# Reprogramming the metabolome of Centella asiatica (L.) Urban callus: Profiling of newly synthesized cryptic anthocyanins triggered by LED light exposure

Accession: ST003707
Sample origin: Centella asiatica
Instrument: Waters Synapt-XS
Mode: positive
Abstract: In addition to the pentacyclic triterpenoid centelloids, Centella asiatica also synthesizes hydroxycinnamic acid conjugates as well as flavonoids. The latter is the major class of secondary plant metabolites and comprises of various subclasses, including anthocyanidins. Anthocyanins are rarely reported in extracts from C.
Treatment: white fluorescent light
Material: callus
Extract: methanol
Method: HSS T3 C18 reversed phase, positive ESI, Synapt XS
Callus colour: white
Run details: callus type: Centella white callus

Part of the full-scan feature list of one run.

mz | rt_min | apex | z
200.005 | 0.11 | 3.1e2 | -
200.003 | 0.18 | 2.2e2 | -
280.114 | 0.18 | 3.2e2 | -
187.141 | 0.18 | 2.2e2 | -
158.109 | 0.20 | 2.2e2 | -
186.970 | 0.21 | 2.7e2 | -
204.984 | 0.22 | 2.1e2 | -
200.004 | 0.24 | 2.7e2 | -
194.134 | 0.24 | 2.4e2 | -
187.144 | 0.25 | 2.3e2 | -
280.116 | 0.26 | 3.6e2 | -
280.119 | 0.34 | 4.0e2 | -
176.987 | 0.37 | 2.7e2 | -
158.015 | 0.38 | 2.4e2 | -
174.141 | 0.38 | 2.1e2 | -
200.004 | 0.41 | 2.6e2 | -
186.972 | 0.42 | 2.4e2 | -
171.163 | 0.42 | 3.2e2 | -
279.179 | 0.42 | 2.2e2 | -
200.005 | 0.48 | 2.5e2 | -
171.165 | 0.50 | 2.2e2 | -
185.002 | 0.52 | 2.9e2 | -
185.000 | 0.54 | 2.7e2 | -
171.162 | 0.55 | 3.4e2 | -
279.183 | 0.55 | 2.2e2 | -
280.119 | 0.57 | 3.6e2 | -
182.999 | 0.63 | 3.4e2 | -
280.116 | 0.63 | 2.9e2 | -
186.972 | 0.63 | 2.5e2 | -
176.986 | 0.64 | 2.5e2 | -
171.160 | 0.64 | 2.3e2 | -
197.055 | 0.67 | 3.0e2 | -
372.992 | 0.67 | 3.1e2 | -
192.078 | 0.67 | 3.1e2 | -
418.944 | 0.67 | 2.6e2 | -
373.987 | 0.67 | 2.2e2 | -
401.970 | 0.68 | 3.8e2 | -
214.024 | 0.68 | 3.4e2 | -
423.989 | 0.68 | 3.3e2 | -
425.984 | 0.68 | 2.9e2 | -
